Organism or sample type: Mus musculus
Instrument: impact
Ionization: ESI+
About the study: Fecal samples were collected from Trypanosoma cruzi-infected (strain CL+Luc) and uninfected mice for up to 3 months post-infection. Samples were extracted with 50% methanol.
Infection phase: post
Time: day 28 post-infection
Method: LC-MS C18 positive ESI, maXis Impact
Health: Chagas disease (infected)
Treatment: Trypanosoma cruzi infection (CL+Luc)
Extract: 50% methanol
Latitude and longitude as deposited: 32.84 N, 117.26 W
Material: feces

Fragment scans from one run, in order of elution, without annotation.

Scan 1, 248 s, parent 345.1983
strong (>30%): 273.1705
medium (5-30%): 274.1737
weak (<5%): 215.1285 275.1759

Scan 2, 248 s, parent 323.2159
strong (>30%): 131.0758 301.0977
medium (5-30%): 85.0700 93.0753 103.0812 105.0751 109.0683 109.1068 110.0746 119.0901 120.0865 121.0694 133.1062 147.1219 148.0772 149.0831 159.1203 160.0797 166.0932 175.1153 195.0885 196.0948 257.1097 258.1158 273.1002 276.1665 283.0905 321.1757

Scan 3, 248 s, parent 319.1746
strong (>30%): 148.0800 166.0905 194.0850
medium (5-30%): 106.0702 124.0805 134.0643 135.0716 149.0852 167.0941 176.0750 195.0886
weak (<5%): 95.0906 96.0868 107.0759 108.0845 120.0852 126.0967 131.0758 132.0845 136.0784 138.0946 150.0924 157.1047 177.0814 231.1519 259.1458 260.1533 273.1615

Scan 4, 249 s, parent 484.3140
strong (>30%): 110.0756 120.0854 156.0808 233.1680 261.1624 420.2875 438.2973 466.2941
medium (5-30%): 86.1023 95.0655 112.0909 116.0752 139.1140 175.1231 180.1063 221.0485 229.1563 293.2176 320.1971 421.2899 423.2887 436.2827 439.2994 440.3073 464.3120 465.3214 467.2957 482.2864

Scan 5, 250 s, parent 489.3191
strong (>30%): 86.1018 120.0855 233.1681 261.1629
medium (5-30%): 116.0750 121.0883 175.1237 229.1582 234.1715 262.1652 487.3485
weak (<5%): 87.1042 117.0761 187.1510 199.1849 227.1772 230.1609 235.1736 368.1423 374.2480 486.3110

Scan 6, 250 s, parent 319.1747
strong (>30%): 148.0799 166.0900 194.0846
medium (5-30%): 106.0695 124.0811 134.0638 135.0727 136.0803 149.0855 150.0940 167.0937 176.0734 195.0889 231.1493 259.1466
weak (<5%): 103.0588 105.0747 107.0864 108.0851 120.0857 130.0698 131.0745 132.0858 145.1057 216.1039 258.1161 263.1671 273.1597

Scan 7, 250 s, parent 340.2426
strong (>30%): 130.0702 131.0749 182.0846
medium (5-30%): 95.0901 103.0812 105.0724 110.0765 112.0834 122.0658 126.0270 126.0603 133.1072 136.0786 139.0671 140.0751 147.1204 154.0908 164.0745 165.0682 166.0546 166.0900 177.0609 180.1075 217.0728 271.1549 273.1698 291.0714 302.1434

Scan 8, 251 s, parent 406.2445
strong (>30%): 86.1019 112.1168 169.1381 213.1633
medium (5-30%): 84.0873 100.0807 120.0853 124.1167 126.1328 127.0904 166.0909 170.1406 214.1668 241.1595 279.1727 305.1880 307.1464 313.1090 355.1190 361.1537
weak (<5%): 82.0705 101.0764 113.1191 141.1427 152.1104 192.1065 197.1318 271.1005

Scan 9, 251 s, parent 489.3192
strong (>30%): 86.1019 120.0853 233.1682 261.1630
medium (5-30%): 116.0750 121.0878 229.1585 234.1711 262.1663 487.3463
weak (<5%): 70.0718 87.1050 117.0770 138.0970 168.0708 175.1226 180.1051 182.0845 199.1845 230.1590 345.1471 349.1434 368.1400 369.1447 374.2461 403.2316 486.3096 487.2949

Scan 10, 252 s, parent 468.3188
strong (>30%): 110.0758 156.0811 344.1739
medium (5-30%): 157.0842 285.1613 343.1687 345.1793 465.2535 466.2902
weak (<5%): 95.0658 111.0798 121.1069 144.0836 145.1056 146.0862 150.0594 180.1064 193.1095 286.1670 346.1861 347.1609 365.1602 393.2383 402.2789 420.2858 422.3005 447.0936 449.2614

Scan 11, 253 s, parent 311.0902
strong (>30%): 108.0492 156.0158 156.0810
medium (5-30%): 92.0546 154.0651 155.0727 157.0836 173.0625 218.0266 245.1064
weak (<5%): 93.0593 109.0524 110.0652 120.0600 125.0630 126.0712 127.0553 141.0571 157.0196 158.0120 230.0832 246.1091

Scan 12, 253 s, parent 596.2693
strong (>30%): 337.2551 462.2692 463.2722
medium (5-30%): 126.0263 208.0670 227.1470 319.2449 338.2590 464.2720 480.2791
weak (<5%): 159.1212 185.1361 199.1516 209.1367 213.1675 227.1826 229.1624 241.1609 241.1974 295.2077 295.2433 320.2482 335.2399 352.1613 354.1766 460.2546 478.2626 481.2818

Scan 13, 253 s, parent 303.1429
strong (>30%): 146.0643 257.1316
medium (5-30%): 93.0740 124.0812 128.0544 138.0956 145.1058 148.0808 174.0605 180.1061 212.1101 228.0959 229.1371 243.1154 258.1330 259.1465 285.1254
weak (<5%): 81.0763 95.0900 107.0896 110.0762 147.0689 159.1216 201.1422 214.1222 229.1009 242.1079 243.0719

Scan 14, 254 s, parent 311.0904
strong (>30%): 108.0492 156.0156 156.0811
medium (5-30%): 92.0549 154.0652 155.0731 157.0842 173.0625 218.0269 245.1068
weak (<5%): 93.0598 109.0525 110.0650 120.0601 124.0546 125.0627 126.0691 127.0549 141.0574 157.0177 158.0107 230.0832 246.1099

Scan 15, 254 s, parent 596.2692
strong (>30%): 337.2552 462.2692 463.2723
medium (5-30%): 126.0268 208.0676 209.1358 213.1673 227.1462 227.1820 319.2457 338.2583 464.2709 480.2804
weak (<5%): 159.1214 185.1356 199.1519 211.1524 229.1616 241.1637 241.1994 295.2083 320.2482 335.2382 352.1597 354.1744 460.2539 478.2624 481.2830

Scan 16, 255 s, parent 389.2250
strong (>30%): 317.1960
medium (5-30%): 318.1991
weak (<5%): 95.0908 107.0888 109.1062 119.0894 133.1072 145.1052 259.1588 271.1012 281.0822 313.1111 319.2061 344.1188

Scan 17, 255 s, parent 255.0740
strong (>30%): 137.0276 181.0687 199.0777 227.0725
medium (5-30%): 95.0536 105.0754 107.0533 110.0770 119.0560 119.0897 123.0491 128.0660 133.1067 135.0462 135.0846 145.0348 152.0664 153.0727 155.0498 171.0835 200.0829 237.0583

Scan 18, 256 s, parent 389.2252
strong (>30%): 317.1967
medium (5-30%): 318.2002
weak (<5%): 259.1559 285.1136 313.1121 319.2060

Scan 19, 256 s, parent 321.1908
strong (>30%): 108.0860 136.0798 148.0805 150.0958 168.1061 178.0903
medium (5-30%): 83.0912 107.0894 109.0891 121.1056 126.0962 134.0654 134.1014 135.0711 149.0832 151.0988 166.0901 176.0756 194.0853 196.0998 261.1622 275.1768
weak (<5%): 106.0687 122.1011 137.0839 164.0756 195.0873 233.1672

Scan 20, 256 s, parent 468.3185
strong (>30%): 110.0764 156.0809
medium (5-30%): 111.0795 157.0847 180.1062 213.1618 344.1759 345.1827 346.1904 466.2912
weak (<5%): 100.0815 107.0903 125.1020 126.0959 144.0841 166.0917 169.1376 178.0897 187.1507 241.1586 285.1606 303.1729 343.1699 347.1573 422.3033 423.3041 465.2468 466.2206

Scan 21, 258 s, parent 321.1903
strong (>30%): 108.0858 136.0805 148.0806 150.0954 168.1050 178.0910 194.0869 196.1006
medium (5-30%): 83.0915 91.0595 93.0753 95.0536 109.0896 119.0893 120.0861 126.0955 133.1047 134.0635 134.0996 135.0758 137.0815 145.1063 151.0997 166.0917 169.1072 173.1012 176.0766 179.0902

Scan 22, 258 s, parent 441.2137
strong (>30%): 145.0331 177.0588
medium (5-30%): 124.0442 178.0630 265.1580
weak (<5%): 116.0757 117.0380 120.0853 130.0900 133.1073 137.0648 147.0810 149.0640 149.1007 165.0581 180.1062 191.0745 206.1184 217.0848 248.1818 266.1620 267.1769 279.1360 297.1334 438.2413 438.2856 439.1807 439.2391

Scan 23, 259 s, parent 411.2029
strong (>30%): 145.0332 147.0478 177.0583
medium (5-30%): 117.0383 178.0618 235.1460 265.1579 409.2224
weak (<5%): 95.0906 109.1081 119.0547 120.0859 123.0850 131.0740 135.1210 146.0358 148.0516 149.0626 159.1173 175.0797 180.1059 218.1201 277.2156 357.2547 391.2089 393.2316 395.2396 408.2790

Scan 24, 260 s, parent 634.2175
strong (>30%): 536.2371
medium (5-30%): 537.2402 538.2388 554.2462
weak (<5%): 116.0784 120.0854 180.1060 206.1204 263.1409 266.1019 323.0987 333.1469 345.1453 395.2598 462.2685 500.2129 502.2599 518.2281 519.2315 520.2678 521.2708 522.2498 534.2247 535.2224 539.2351 540.2324 552.2321 555.2449

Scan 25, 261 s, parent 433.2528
strong (>30%): 361.2222
medium (5-30%): 362.2255
weak (<5%): 120.0863 124.0410 130.0694 180.1050 247.0889 263.0887 303.1833 335.1960 351.1880 363.2289 369.1998

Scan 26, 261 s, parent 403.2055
strong (>30%): 331.1751
medium (5-30%): 273.1707 332.1780 345.1903
weak (<5%): 84.0849 97.0689 119.0900 120.0864 121.0719 131.0869 132.1059 133.1069 145.1022 159.1208 165.0950 171.1214 173.1361 226.0921 233.1219 255.1617 273.1353 333.1785 339.1526 346.1902 357.1627 365.3181 386.1317 401.2906

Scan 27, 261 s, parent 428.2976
strong (>30%): 131.0745 361.2209
medium (5-30%): 84.0857 103.0813 109.1059 110.0761 120.0844 123.0467 124.0800 131.0513 132.0767 137.0622 142.0888 143.0885 150.0952 161.1043 163.1118 165.0948 177.0622 180.1064 181.1078 192.1436 193.1274 235.1888 351.1832 412.2219 426.2361 426.2934

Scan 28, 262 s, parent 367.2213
strong (>30%): 79.0604 84.0868 93.0753 109.0678 109.1087 119.0892 121.1029 124.0812 126.0244 133.1064 134.1017 135.1211 137.1004 145.1064 157.1060 159.1206 161.1353 163.1519 194.1191 197.1313 210.1499 227.0537 303.2158 343.0625 349.1704 350.2419 365.1954 365.2826

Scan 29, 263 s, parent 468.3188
strong (>30%): 110.0760 156.0813
medium (5-30%): 157.0834 180.1057 422.3036 423.3075 466.2959
weak (<5%): 81.0753 83.0666 93.0752 95.0659 107.0897 109.1060 111.0771 112.0926 121.1067 125.1010 139.0548 155.1124 159.1209 277.2207 344.1730 347.1619 404.2923 420.2909 424.3148 425.3227 450.2986

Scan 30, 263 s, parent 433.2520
strong (>30%): 361.2231
medium (5-30%): 362.2245
weak (<5%): 84.0858 120.0838 130.0685 133.1059 137.0619 145.1067 161.1382 177.0585 180.1056 193.1274 228.0506 229.0822 247.0888 261.0990 303.1807 333.1805 351.1880 352.1915 363.2245 369.1990 375.2406 387.2097

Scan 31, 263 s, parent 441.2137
strong (>30%): 145.0329 177.0589
medium (5-30%): 178.0618 265.1576
weak (<5%): 117.0377 146.0365 149.0645 248.1302 266.1601

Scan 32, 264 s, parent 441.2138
strong (>30%): 145.0327 177.0586
medium (5-30%): 178.0622 265.1584
weak (<5%): 117.0377 146.0362 149.0644 248.1310 266.1607 439.1762

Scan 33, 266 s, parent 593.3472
strong (>30%): 343.1684 344.1754
medium (5-30%): 345.1790 468.2515 469.2578 470.2625 591.3199
weak (<5%): 271.1476 285.1634 325.1577 346.1820 466.2360 467.2423 471.2661

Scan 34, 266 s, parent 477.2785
strong (>30%): 405.2482
medium (5-30%): 351.1888 406.2504
weak (<5%): 86.1012 120.0847 125.0897 126.0958 139.1187 180.1048 181.1342 187.1515 247.0868 271.1263 301.1568 325.1512 343.1665 344.1748 347.2095 352.1924 369.0674 369.1995 399.1243 400.1295 401.1410 405.1671 407.2552 419.2625 462.2865

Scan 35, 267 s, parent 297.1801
strong (>30%): 211.1252 285.1614
medium (5-30%): 83.0928 96.0847 110.0652 120.0860 124.0800 125.0881 126.0968 136.0798 164.0736 166.0922 179.0982 180.1030 197.1105 210.1199 211.0777 212.1357 225.1433 226.1449 239.1609 269.1329 270.1385 271.1455 272.1458 281.0797 283.1469 286.1671

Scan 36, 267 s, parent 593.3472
strong (>30%): 343.1683 344.1752
medium (5-30%): 345.1791 468.2514 469.2578 470.2642 591.3195
weak (<5%): 271.1472 285.1630 346.1820 466.2363 467.2431 471.2675

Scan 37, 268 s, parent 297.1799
strong (>30%): 126.0963 136.0797 164.0728 211.1262 225.1396 283.1483 285.1627
medium (5-30%): 83.0907 93.0770 105.0745 107.0550 107.0901 110.0640 124.0806 125.0876 134.1001 159.1192 166.0920 180.1046 197.1085 212.1339 224.1348 226.1470 269.1242 270.1391 271.1487 284.1511 286.1680

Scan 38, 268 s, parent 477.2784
strong (>30%): 405.2485
medium (5-30%): 351.1896 369.1980 406.2513
weak (<5%): 107.0921 110.0768 120.0865 121.0703 124.0789 126.0986 156.0822 159.1216 170.0827 180.1059 209.1330 211.1519 247.0865 287.1286 325.1526 333.1805 343.1642 347.2039 352.1894 370.1998 407.2563 433.1569 451.1720 475.2813

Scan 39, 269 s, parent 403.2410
strong (>30%): 331.2115
medium (5-30%): 332.2156
weak (<5%): 228.0503 246.1166 273.1672 331.1088 333.2181 401.2886

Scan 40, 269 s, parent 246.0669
strong (>30%): 228.0510
medium (5-30%): 145.0702 160.0803 173.0877 176.0555 182.0652 184.0789 194.0636 198.0575 199.0680 201.0405 204.0525 212.0754 213.0795 229.0551 230.0496
weak (<5%): 105.0745 129.0737 158.0778 159.0332 159.0825 166.0685 168.0837 172.0813 183.0712 185.0867 229.0355 231.0424

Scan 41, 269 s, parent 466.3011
strong (>30%): 110.0762 156.0818 385.0382 420.2909 421.2900 422.3076
medium (5-30%): 105.0748 109.1060 133.1045 135.1214 137.0634 145.1087 147.1195 155.1092 157.1068 161.1005 193.1252 271.1711 271.2096 277.2194 343.0323 344.1753 367.0331 367.1891 387.0749 463.2668 464.2542 464.2926

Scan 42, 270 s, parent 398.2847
strong (>30%): 131.0754 331.2113
medium (5-30%): 93.0775 103.0796 107.0900 110.0779 117.0942 119.0886 121.0700 121.1079 134.1027 135.0858 146.0698 151.0809 157.1046 159.1214 165.0965 180.1074 201.0953 263.0836 267.1216 331.0777 343.2478 344.2612 361.2615 391.1024 395.2436 396.2462

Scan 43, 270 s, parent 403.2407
strong (>30%): 331.2117
medium (5-30%): 332.2149
weak (<5%): 273.1717 333.2171

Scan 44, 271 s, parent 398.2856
strong (>30%): 131.0748 331.2132
medium (5-30%): 103.0794 117.0966 175.1386 189.1158 263.0794 344.2609 361.2857 395.2464 396.2441
weak (<5%): 85.0690 110.0762 119.0904 132.0776 133.0692 135.1207 137.1005 145.1052 147.0899 161.1006 161.1371 173.0968 189.0923 273.1791 363.3031 379.2476 381.3111

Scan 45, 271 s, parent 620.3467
strong (>30%): 206.1216 277.1936 454.2716 466.2358 467.2412 468.2498 472.2831 591.3205
medium (5-30%): 148.0082 207.1263 250.1461 263.1414 278.1974 313.1812 343.1682 344.1732 373.1781 395.2584 442.2729 455.2659 464.2219 465.2254 473.2841 484.2518 502.2651 520.2728 589.3022 592.3216

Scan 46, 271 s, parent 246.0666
strong (>30%): 228.0521
medium (5-30%): 91.0586 105.0748 107.0917 109.1066 110.0754 110.9801 129.0784 133.0215 133.1052 151.1139 156.0842 157.1052 159.0319 166.0704 167.0774 173.0873 182.0641 184.0793 185.0325 201.0372 204.0558 212.0749 213.0786 229.0571 231.0377

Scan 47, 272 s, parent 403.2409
strong (>30%): 331.2121
medium (5-30%): 332.2155
weak (<5%): 273.1706 333.2174

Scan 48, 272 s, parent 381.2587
strong (>30%): 131.0754
medium (5-30%): 59.0593 85.0700 103.0796 107.0884 119.0904 132.0799 133.1058 161.1375 163.1539 167.0768 187.1507 199.1575 213.1301 222.0439 231.1415 361.2452 379.1697 379.2127 379.2431 381.2625
weak (<5%): 109.1057 123.1213 148.1142 195.0800 207.1151 287.1070 301.1833

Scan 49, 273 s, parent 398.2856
strong (>30%): 131.0750 331.2124
medium (5-30%): 103.0806 117.0961 132.0792
weak (<5%): 59.0579 72.0858 85.0705 91.0607 95.0912 99.0862 104.0839 107.0913 121.0690 133.0776 145.1039 175.0842 175.1389 189.1191 273.1960 331.1519 344.2634 346.2763 361.2895 379.3007 395.2470 396.2433 396.2890

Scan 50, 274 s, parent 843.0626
strong (>30%): 72.0874 86.1024 87.0606 88.0450 129.1067 136.0805 244.1694
medium (5-30%): 84.0863 132.0812 137.0839 184.0755 212.0696 214.1229 224.0695 226.1592 241.0970 293.1290 299.1412 341.1335 796.0267 805.3581 805.6861 828.0307 833.3794 833.7136 834.0438 834.3763 837.3787

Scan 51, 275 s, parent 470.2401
strong (>30%): 345.1480
medium (5-30%): 156.0815 228.0532 261.1284 262.1308 346.1494 351.1898 367.1815 468.2647 468.3071
weak (<5%): 110.0747 130.0921 157.1050 164.0742 166.0888 175.1172 180.1027 192.0708 247.0890 259.1100 285.1282 325.1036 333.1717 347.1532 349.1709 353.2065 369.2024 467.2856
